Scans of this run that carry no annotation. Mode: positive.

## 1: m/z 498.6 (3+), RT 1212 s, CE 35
<mz>180.9 216.0 379.3 380.1 405.0 422.0 423.1 452.9 454.0 456.7 460.0 463.2 469.8 477.5 480.0 481.1 482.1 483.1 485.3 486.6 487.2 489.1 549.5 558.5 640.1 641.1 695.6</mz>
<RelativeIntensity>2 4 1 2 1 2 2 1 1 1 1 2 1 4 4 8 2 1 2 4 24 1 1 11 100 2 5</RelativeIntensity>

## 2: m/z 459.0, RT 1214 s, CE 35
<mz>175.3 231.9 250.1 272.3 281.1 323.2 330.9 339.0 340.1 345.0 349.0 350.1 352.1 364.9 366.0 368.1 382.9 384.1 399.5 401.0 423.1 423.9 441.0 442.0 443.4 449.2 450.2</mz>
<RelativeIntensity>1 2 7 1 2 2 9 37 1 1 2 4 36 5 2 2 100 1 1 5 1 2 19 33 1 2 2</RelativeIntensity>

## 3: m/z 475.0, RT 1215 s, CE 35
<mz>264.0 266.0 281.8 296.0 297.0 298.0 338.9 339.8 341.0 355.1 361.1 366.0 368.0 380.9 398.9 402.8 429.4 430.0 430.8 438.9 440.1 444.6 454.9 456.4 457.3 458.1 465.2 466.0</mz>
<RelativeIntensity>4 25 4 17 3 13 3 3 2 2 2 3 2 2 5 5 4 5 2 5 4 2 2 15 41 100 2 3</RelativeIntensity>

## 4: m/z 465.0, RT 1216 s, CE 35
<mz>256.0 350.9 370.9 388.9 418.8 421.0 423.8 445.1 446.3 447.0 448.1 455.8</mz>
<RelativeIntensity>2 1 3 2 1 1 1 100 3 29 9 3</RelativeIntensity>

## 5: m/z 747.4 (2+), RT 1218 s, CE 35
<mz>417.3 485.5 545.3 546.4 558.5 611.0 617.3 618.4 619.3 633.0 640.0 674.4 675.3 702.3 720.8 721.4 728.4 729.5 730.4 731.5 738.9 858.6 859.7 969.7 986.6 1115.7 1278.7 1347.6</mz>
<RelativeIntensity>27 20 43 30 21 16 50 81 18 27 89 73 20 15 19 17 91 100 54 16 30 44 26 20 38 28 32 15</RelativeIntensity>

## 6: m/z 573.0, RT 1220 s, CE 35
<mz>339.0 382.9 420.7 442.0 458.4 459.1 469.1 474.9 528.2 531.7 532.8 537.0 552.1 553.1 554.2 554.9 555.5 556.4 562.4 563.5 564.4</mz>
<RelativeIntensity>3 28 1 5 7 100 1 3 1 2 1 1 1 1 2 7 5 1 1 5 1</RelativeIntensity>

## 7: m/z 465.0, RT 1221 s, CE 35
<mz>256.1 331.9 348.1 371.0 389.0 428.0 445.1 446.9 448.0 456.4</mz>
<RelativeIntensity>2 2 1 2 1 2 100 35 10 1</RelativeIntensity>

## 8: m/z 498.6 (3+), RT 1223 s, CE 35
<mz>181.1 216.1 290.1 346.3 379.0 380.1 405.1 420.8 421.9 423.1 460.0 461.2 462.1 463.3 477.5 480.0 481.2 482.2 485.3 487.3 488.8 489.5 549.8 558.4 559.1 640.1 641.1 695.6</mz>
<RelativeIntensity>2 6 2 2 2 3 2 1 2 7 4 1 2 2 7 8 9 2 3 18 11 12 1 6 4 100 2 4</RelativeIntensity>

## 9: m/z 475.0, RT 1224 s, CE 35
<mz>188.0 249.2 263.9 265.9 282.0 295.8 296.8 298.0 324.1 338.8 339.9 355.0 356.0 361.1 366.1 368.0 398.7 402.7 429.7 431.0 433.8 439.0 440.0 456.4 457.2 458.1 465.1 465.9</mz>
<RelativeIntensity>2 2 4 18 1 20 3 10 2 3 2 1 2 2 2 3 3 3 8 3 1 4 3 7 27 100 1 1</RelativeIntensity>

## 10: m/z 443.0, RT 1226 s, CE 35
<mz>156.1 178.1 200.0 201.1 232.0 234.0 264.3 265.2 266.0 267.1 292.1 320.2 323.0 334.0 336.0 349.0 352.1 355.0 367.0 384.1 398.3 406.2 408.1 424.2 425.2 426.1 427.1 434.0</mz>
<RelativeIntensity>6 4 35 2 9 5 2 38 100 3 3 1 16 5 14 2 2 2 4 4 2 1 3 4 17 72 2 1</RelativeIntensity>

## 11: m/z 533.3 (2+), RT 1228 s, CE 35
<mz>166.0 183.2 200.1 275.3 288.3 346.3 363.1 376.2 418.9 439.1 459.2 489.1 492.1 497.0 498.0 513.0 514.6 515.7 516.4 523.7 524.5 574.4 618.4 703.4 720.4 866.5 867.5 919.6</mz>
<RelativeIntensity>5 6 19 4 3 6 7 3 3 8 5 5 5 41 5 5 18 42 14 3 12 9 3 19 4 100 18 5</RelativeIntensity>

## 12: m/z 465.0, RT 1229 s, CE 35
<mz>256.0 348.1 371.0 389.0 428.1 445.0 446.3 447.0 448.1 455.8</mz>
<RelativeIntensity>2 2 1 2 1 100 4 26 8 2</RelativeIntensity>

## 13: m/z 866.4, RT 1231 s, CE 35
<mz>293.1 346.4 373.1 390.4 408.0 445.0 446.1 459.4 493.3 574.3 592.5 620.4 652.4 653.6 684.3 692.1 702.3 719.6 720.5 737.3 738.3 751.6 829.8 834.1 847.1 847.8 848.7 849.7</mz>
<RelativeIntensity>25 41 26 24 55 20 23 63 20 93 28 26 25 51 22 22 46 26 22 27 23 61 19 23 40 83 100 20</RelativeIntensity>

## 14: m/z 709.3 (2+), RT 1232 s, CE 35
<mz>331.3 360.3 402.4 459.1 481.3 542.9 554.0 562.7 571.2 572.0 573.0 595.0 664.5 672.8 673.5 675.4 690.6 691.6 692.5 699.7 700.4 701.1 702.4 839.5 840.6 970.6 1141.5 1142.6</mz>
<RelativeIntensity>1 2 3 6 2 2 1 3 11 3 7 100 3 2 2 2 9 10 8 2 2 5 4 6 2 2 2 2</RelativeIntensity>

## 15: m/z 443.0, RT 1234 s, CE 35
<mz>143.0 156.0 178.1 200.0 232.0 234.1 265.0 266.0 267.0 292.1 308.1 323.1 334.1 336.1 349.0 350.0 352.1 355.0 366.2 367.1 384.0 408.1 424.0 425.2 426.0</mz>
<RelativeIntensity>1 6 3 35 10 4 29 100 1 2 1 17 5 13 1 2 1 1 1 3 3 2 4 14 62</RelativeIntensity>

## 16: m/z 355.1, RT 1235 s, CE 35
<mz>267.0 269.1 285.0 295.1 336.9 339.0 345.7</mz>
<RelativeIntensity>100 2 14 1 4 4 1</RelativeIntensity>

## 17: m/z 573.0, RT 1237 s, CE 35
<mz>339.1 382.9 421.3 442.1 459.0 475.2 534.8 536.9 553.5 554.3 555.0 555.8 563.5 564.4</mz>
<RelativeIntensity>4 27 1 4 100 2 1 1 1 1 3 2 4 1</RelativeIntensity>

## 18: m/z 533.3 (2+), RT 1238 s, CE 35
<mz>166.0 183.3 200.0 346.2 363.3 376.4 439.2 459.2 488.4 489.2 492.4 496.9 497.9 513.0 514.5 515.6 516.4 523.5 524.5 525.2 574.5 702.4 703.4 720.2 746.5 866.5 867.6 919.4</mz>
<RelativeIntensity>3 6 14 3 5 3 10 3 3 7 5 62 6 6 14 41 17 9 10 9 7 3 17 5 4 100 12 5</RelativeIntensity>

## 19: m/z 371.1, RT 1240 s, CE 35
<mz>129.1 147.1 241.1 250.0 259.1 277.3 282.2 283.1 329.9 352.9 355.0 361.9</mz>
<RelativeIntensity>3 2 2 2 4 1 3 3 1 14 100 1</RelativeIntensity>

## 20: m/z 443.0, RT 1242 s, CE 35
<mz>156.0 178.1 199.9 201.0 232.0 234.0 265.0 266.0 267.1 292.1 308.0 320.1 323.0 334.1 336.1 352.2 355.1 367.0 384.1 408.1 424.1 425.1 426.1 427.1 434.2</mz>
<RelativeIntensity>5 3 34 1 9 4 28 100 2 2 1 1 15 4 11 2 1 3 3 2 2 11 63 1 1</RelativeIntensity>

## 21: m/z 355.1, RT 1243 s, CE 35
<mz>267.0 284.9 295.1 337.1 339.1 345.8</mz>
<RelativeIntensity>100 13 1 3 4 2</RelativeIntensity>

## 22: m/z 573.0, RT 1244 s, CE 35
<mz>339.0 382.9 442.2 459.0 475.0 554.4 555.2 556.3 564.0</mz>
<RelativeIntensity>3 28 3 100 2 3 3 1 2</RelativeIntensity>

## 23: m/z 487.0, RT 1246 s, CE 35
<mz>276.2 377.4 378.1 393.0 441.0 449.9 467.1 468.3 469.1 470.1 477.6 478.4</mz>
<RelativeIntensity>1 1 3 2 2 4 100 9 20 17 3 1</RelativeIntensity>

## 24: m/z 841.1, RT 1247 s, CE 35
<mz>362.2 413.3 475.3 495.2 560.1 578.2 632.3 645.1 645.9 666.4 673.1 691.2 695.5 709.2 712.3 713.4 723.1 725.5 726.3 727.2 729.4 777.1 805.0 807.7 821.4 822.6 823.6 824.5</mz>
<RelativeIntensity>10 12 11 12 10 11 16 10 13 11 22 80 11 79 32 18 11 17 12 22 14 13 15 13 19 100 44 42</RelativeIntensity>

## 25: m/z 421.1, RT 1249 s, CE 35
<mz>178.1 209.9 386.0 402.5 403.2 404.1</mz>
<RelativeIntensity>2 100 1 2 12 33</RelativeIntensity>

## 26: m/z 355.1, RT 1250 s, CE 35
<mz>267.0 269.1 284.2 284.9 295.0 336.9 338.1 339.2 345.7</mz>
<RelativeIntensity>100 2 2 12 1 4 1 4 2</RelativeIntensity>

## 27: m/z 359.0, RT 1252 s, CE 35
<mz>175.2 211.3 239.1 264.9 267.4 268.1 269.1 270.0 271.0 283.1 287.0 287.8 307.2 311.2 312.5 314.9 322.5 324.1 325.1 327.0 329.5 330.4 339.4 341.0 342.1 342.9 349.6 356.7</mz>
<RelativeIntensity>2 2 2 4 2 7 16 27 11 2 2 3 2 2 2 6 2 2 2 7 2 2 3 100 6 2 3 2</RelativeIntensity>

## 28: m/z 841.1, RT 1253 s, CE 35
<mz>413.2 431.2 493.2 495.2 561.4 578.3 595.8 628.7 645.2 666.2 673.4 681.2 691.2 709.3 712.5 713.4 726.3 727.1 738.5 749.2 786.0 795.3 806.5 819.7 821.1 822.2 823.1 824.1</mz>
<RelativeIntensity>14 17 12 23 15 16 13 17 23 15 40 19 100 76 67 32 28 17 16 14 14 15 24 21 26 49 94 55</RelativeIntensity>

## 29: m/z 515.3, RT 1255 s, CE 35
<mz>175.1 225.2 242.1 257.2 274.2 288.1 289.3 340.7 341.5 367.3 368.4 380.1 382.1 385.2 401.9 421.3 441.8 468.8 477.1 479.2 480.3 481.4 492.5 495.0 496.5 497.3 498.4 505.9</mz>
<RelativeIntensity>31 11 22 34 16 44 10 5 7 8 5 5 8 7 6 6 6 7 8 12 29 46 7 9 30 52 100 9</RelativeIntensity>

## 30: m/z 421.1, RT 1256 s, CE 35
<mz>124.0 178.1 210.0 386.1 402.4 403.0 404.0</mz>
<RelativeIntensity>1 2 100 1 1 9 33</RelativeIntensity>

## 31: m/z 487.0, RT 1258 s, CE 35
<mz>276.0 310.0 336.0 377.9 393.0 441.1 449.9 451.1 467.1 468.0 469.1 470.0 477.1 477.8</mz>
<RelativeIntensity>1 1 1 2 1 1 4 1 100 10 23 13 1 2</RelativeIntensity>

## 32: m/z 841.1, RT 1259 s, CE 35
<mz>413.2 495.3 563.3 578.4 582.4 600.3 609.5 631.1 645.4 656.3 673.2 691.2 704.5 709.2 712.3 713.5 724.6 726.5 776.6 777.4 780.5 801.8 805.6 806.3 821.3 822.4 823.3 824.3</mz>
<RelativeIntensity>13 18 18 11 10 13 19 12 21 17 38 100 16 93 39 15 13 19 11 11 11 21 12 21 23 43 75 63</RelativeIntensity>

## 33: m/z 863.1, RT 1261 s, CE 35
<mz>563.8 607.5 614.5 616.1 651.0 652.5 659.3 660.4 671.3 677.8 716.4 730.0 748.9 782.3 798.9 799.7 803.4 805.3 811.5 818.3 826.6 827.4 831.6 843.2 844.6 845.6 846.7 847.5</mz>
<RelativeIntensity>5 6 6 5 6 15 6 6 8 5 5 6 100 14 16 50 9 8 7 8 8 13 12 8 56 27 16 8</RelativeIntensity>

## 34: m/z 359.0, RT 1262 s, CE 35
<mz>130.3 175.1 228.9 245.0 264.9 268.0 268.9 269.9 271.0 272.2 287.0 288.0 312.3 314.4 315.2 316.3 318.1 321.1 323.1 324.2 325.1 327.0 329.0 341.0 342.3 343.1 349.6 359.1</mz>
<RelativeIntensity>2 3 3 1 2 8 15 18 13 1 3 3 1 2 3 2 1 1 2 4 2 10 3 100 8 3 3 5</RelativeIntensity>

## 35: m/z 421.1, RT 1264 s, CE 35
<mz>123.9 178.0 210.0 402.3 403.2 404.1</mz>
<RelativeIntensity>1 2 100 2 11 28</RelativeIntensity>

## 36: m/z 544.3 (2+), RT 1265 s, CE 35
<mz>202.0 273.0 289.2 383.2 384.1 401.2 402.2 441.3 443.7 517.4 518.5 521.7 526.2 527.1 535.0 535.6 554.3 571.3 630.4 686.4 687.5 688.4 798.5 799.4 815.5 816.6 886.6 887.6</mz>
<RelativeIntensity>17 22 12 6 11 14 15 8 17 100 17 6 13 38 15 34 22 15 19 10 99 14 10 7 32 7 28 7</RelativeIntensity>

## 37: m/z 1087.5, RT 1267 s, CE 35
<mz>350.2 367.5 384.6 385.3 402.2 500.3 517.2 554.3 651.2 670.4 687.6 781.3 782.4 797.6 798.6 886.6 931.5 942.5 959.1 959.7 983.5 1043.5 1052.5 1053.7 1057.5 1068.9 1069.7 1070.6</mz>
<RelativeIntensity>3 3 3 8 67 3 7 5 6 4 5 5 4 3 4 12 4 3 6 9 7 4 10 4 10 5 52 100</RelativeIntensity>

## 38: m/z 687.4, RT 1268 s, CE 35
<mz>254.9 272.2 286.1 350.1 367.4 368.3 385.3 402.4 483.4 500.4 517.3 536.6 551.0 571.3 573.0 615.7 616.5 623.4 639.6 641.1 651.0 652.4 653.5 668.8 669.6 670.5 677.6 678.5</mz>
<RelativeIntensity>2 7 5 2 7 3 9 100 5 6 4 3 2 4 7 3 2 3 2 2 3 19 3 13 20 51 4 2</RelativeIntensity>

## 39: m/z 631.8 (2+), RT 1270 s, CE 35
<mz>346.3 402.3 403.2 443.2 459.2 490.3 495.0 513.9 516.9 517.9 522.8 531.8 577.4 594.9 596.1 611.2 612.9 613.9 614.5 615.5 616.4 622.7 763.5 773.4 820.5 821.6 949.5 1062.5</mz>
<RelativeIntensity>7 13 36 7 8 18 9 7 100 28 14 30 16 73 7 19 32 40 24 6 8 22 11 8 72 8 41 9</RelativeIntensity>

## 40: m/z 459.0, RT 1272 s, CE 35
<mz>232.0 250.0 330.9 339.0 349.1 350.0 352.1 364.9 365.9 382.9 400.3 401.1 424.1 440.3 441.2 442.0 450.3</mz>
<RelativeIntensity>2 9 9 41 3 2 27 3 2 100 1 3 2 4 12 28 1</RelativeIntensity>

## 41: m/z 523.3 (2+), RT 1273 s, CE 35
<mz>238.1 270.1 370.8 376.3 379.7 389.9 405.2 406.0 414.3 423.3 424.0 429.3 460.1 478.9 487.1 489.4 503.0 504.9 505.5 514.2 515.1 590.4 661.5 758.5 759.6 845.5 846.7 932.6</mz>
<RelativeIntensity>7 5 3 4 16 1 4 7 100 36 2 2 5 2 2 5 7 11 31 13 3 14 3 24 2 11 2 2</RelativeIntensity>

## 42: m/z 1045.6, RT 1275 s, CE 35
<mz>391.3 503.3 504.2 512.1 521.3 584.4 634.2 652.4 698.4 705.6 741.6 758.5 784.6 827.6 828.5 836.6 845.6 932.7 983.6 985.8 997.5 1001.7 1009.6 1010.6 1011.6 1015.7 1027.6 1028.7</mz>
<RelativeIntensity>4 3 3 3 8 2 3 3 7 3 9 18 3 5 6 2 8 4 7 4 9 31 11 8 3 38 100 36</RelativeIntensity>

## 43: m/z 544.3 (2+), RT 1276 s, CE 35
<mz>202.0 273.2 289.1 384.2 401.2 402.3 441.2 443.6 459.1 509.3 517.4 518.4 522.0 525.6 526.5 527.3 528.1 534.2 535.4 554.3 571.3 630.4 686.9 687.5 688.5 815.4 886.6 887.6</mz>
<RelativeIntensity>17 18 14 12 16 18 10 20 11 9 100 18 15 9 29 27 9 10 67 20 15 15 20 92 16 36 29 9</RelativeIntensity>

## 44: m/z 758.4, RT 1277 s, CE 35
<mz>252.2 270.1 359.2 365.2 383.2 479.3 480.4 489.4 497.2 513.3 566.3 567.4 601.4 643.9 680.5 685.9 694.6 696.5 698.4 710.6 714.5 722.5 723.5 737.9 739.5 740.5 741.5 750.3</mz>
<RelativeIntensity>9 6 9 5 8 7 8 8 8 12 9 10 6 15 9 9 35 12 20 6 39 16 14 7 13 100 98 6</RelativeIntensity>

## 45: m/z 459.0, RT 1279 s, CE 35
<mz>232.0 250.0 263.0 281.1 327.3 331.0 338.9 340.3 341.1 348.9 350.0 352.1 364.9 366.1 368.0 383.0 401.0 424.2 440.4 441.3 442.1</mz>
<RelativeIntensity>2 6 1 2 2 9 43 1 1 3 3 22 3 2 2 100 5 1 3 12 29</RelativeIntensity>

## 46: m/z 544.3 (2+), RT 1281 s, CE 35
<mz>202.0 273.1 289.3 384.2 401.1 402.4 443.8 459.2 481.1 517.3 518.3 521.4 522.4 523.9 525.2 526.2 527.1 534.6 535.6 554.3 571.3 630.5 687.4 688.6 798.6 799.5 815.6 886.6</mz>
<RelativeIntensity>17 15 14 10 11 17 19 10 9 95 16 20 11 9 8 20 41 18 52 23 11 17 100 15 10 8 42 31</RelativeIntensity>

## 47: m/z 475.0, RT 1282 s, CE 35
<mz>188.0 222.0 263.9 266.0 295.9 297.0 297.9 325.0 338.8 339.9 354.9 355.9 359.2 365.8 368.1 398.9 403.0 414.1 429.3 429.9 430.8 438.9 440.1 456.4 457.2 458.1 465.2 466.2</mz>
<RelativeIntensity>2 1 4 21 21 7 11 1 5 1 2 2 1 4 1 3 2 1 4 11 3 5 3 6 29 100 1 1</RelativeIntensity>

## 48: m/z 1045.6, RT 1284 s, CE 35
<mz>390.9 452.2 489.3 521.3 584.5 590.5 634.4 698.3 723.4 724.5 741.5 758.5 784.6 810.6 827.5 828.4 845.6 980.6 983.7 993.2 997.6 1001.7 1009.7 1010.6 1011.5 1015.6 1027.6 1028.7</mz>
<RelativeIntensity>4 3 4 9 3 4 3 5 3 3 5 16 3 4 5 5 6 3 5 3 8 27 10 7 4 31 100 25</RelativeIntensity>

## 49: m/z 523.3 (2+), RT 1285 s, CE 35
<mz>238.2 270.0 371.9 376.2 379.8 380.4 390.1 404.8 405.6 408.7 414.4 415.4 423.2 460.0 478.3 479.1 485.1 487.0 489.3 503.0 504.3 505.4 506.3 513.4 514.5 590.3 758.5 845.5</mz>
<RelativeIntensity>5 3 3 6 16 2 3 3 10 3 100 5 24 15 2 3 2 4 4 14 4 37 2 3 15 12 24 10</RelativeIntensity>

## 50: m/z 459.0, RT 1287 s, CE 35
<mz>232.1 250.0 263.0 280.9 331.0 338.9 349.0 350.1 352.1 364.9 366.1 368.1 383.0 401.1 424.0 440.6 441.4 442.1 450.1</mz>
<RelativeIntensity>2 6 1 1 7 42 2 3 22 4 2 1 100 3 1 4 8 28 1</RelativeIntensity>

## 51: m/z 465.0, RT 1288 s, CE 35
<mz>256.0 348.0 428.1 430.1 445.0 446.9 448.1 456.0</mz>
<RelativeIntensity>2 1 1 1 100 36 8 1</RelativeIntensity>

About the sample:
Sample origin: Homo sapiens
Acquired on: Thermo LTQ XL
Preparation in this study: Sweat pooled, frozen, lyophilized; SDS-PAGE in 2 gels (175 ug peptides or 2 ug protein), slices excised, in-gel digested, reversed-phase nanoLC-MS/MS (Easy-Spray PepMap) on LTQ XL.
Sample: treatment: exercise on treadmill; material: sweat; method: gel loaded with 2ug_Protein; fraction: gel slice D
Data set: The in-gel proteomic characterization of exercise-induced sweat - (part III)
